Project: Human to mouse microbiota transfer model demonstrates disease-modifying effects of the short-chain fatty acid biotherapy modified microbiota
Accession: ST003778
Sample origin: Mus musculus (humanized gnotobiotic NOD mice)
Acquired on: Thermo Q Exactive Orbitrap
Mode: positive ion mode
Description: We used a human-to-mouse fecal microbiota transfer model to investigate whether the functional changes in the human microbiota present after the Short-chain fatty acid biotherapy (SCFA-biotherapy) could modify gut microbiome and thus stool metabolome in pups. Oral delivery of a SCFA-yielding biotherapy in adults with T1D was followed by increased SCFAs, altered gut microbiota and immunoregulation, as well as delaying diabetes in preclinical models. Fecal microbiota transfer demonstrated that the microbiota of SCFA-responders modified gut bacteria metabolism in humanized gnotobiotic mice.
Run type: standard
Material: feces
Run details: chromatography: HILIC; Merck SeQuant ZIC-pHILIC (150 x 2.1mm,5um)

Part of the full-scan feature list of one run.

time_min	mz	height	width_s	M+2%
27.62	164.1075	2.4e5	6	-
27.63	169.1341	5.0e5	30	-
27.63	163.1233	4.2e5	17	-
27.65	186.1493	4.5e5	27	-
27.65	224.1006	3.8e5	4	-
27.65	116.0708	2.9e5	6	-
27.66	374.2372	4.8e5	43	-
27.66	158.1180	3.6e5	14	-
27.66	194.1280	2.8e5	6	-
27.68	515.3507	3.7e5	9	-
27.68	339.3454	3.1e5	9	-
27.69	219.0477	5.7e5	18	-
27.71	209.1550	3.5e5	6	-
27.71	173.1290	2.9e5	7	-
27.71	162.9294	2.7e5	6	-
27.71	241.1920	2.7e5	6	-
27.71	111.0442	2.6e5	10	-
27.73	340.7053	5.0e5	5	-
27.73	201.1857	2.6e5	4	-
27.73	142.0865	2.5e5	7	-
27.74	130.0865	3.0e5	5	-
27.74	95.0605	2.8e5	5	-
27.76	340.4169	4.4e5	8	-
27.76	469.3393	3.7e5	16	-
27.76	143.1182	2.6e5	6	-
27.76	210.1243	2.0e5	10	-
27.77	453.2204	5.6e5	5	-
27.77	462.8509	4.7e5	25	-
27.77	235.1701	3.5e5	6	-
27.79	199.1807	2.3e5	8	-
27.80	198.1491	2.1e5	9	-
27.83	241.1547	3.5e5	10	-
27.83	151.0870	3.2e5	10	-
27.83	182.1542	3.0e5	18	-
27.83	349.7670	2.7e5	5	-
27.85	271.2267	4.6e5	30	-
27.85	415.2226	4.2e5	7	-
27.85	292.1905	2.5e5	9	-
27.89	453.2590	5.7e5	16	-
27.89	193.0973	3.5e5	16	-
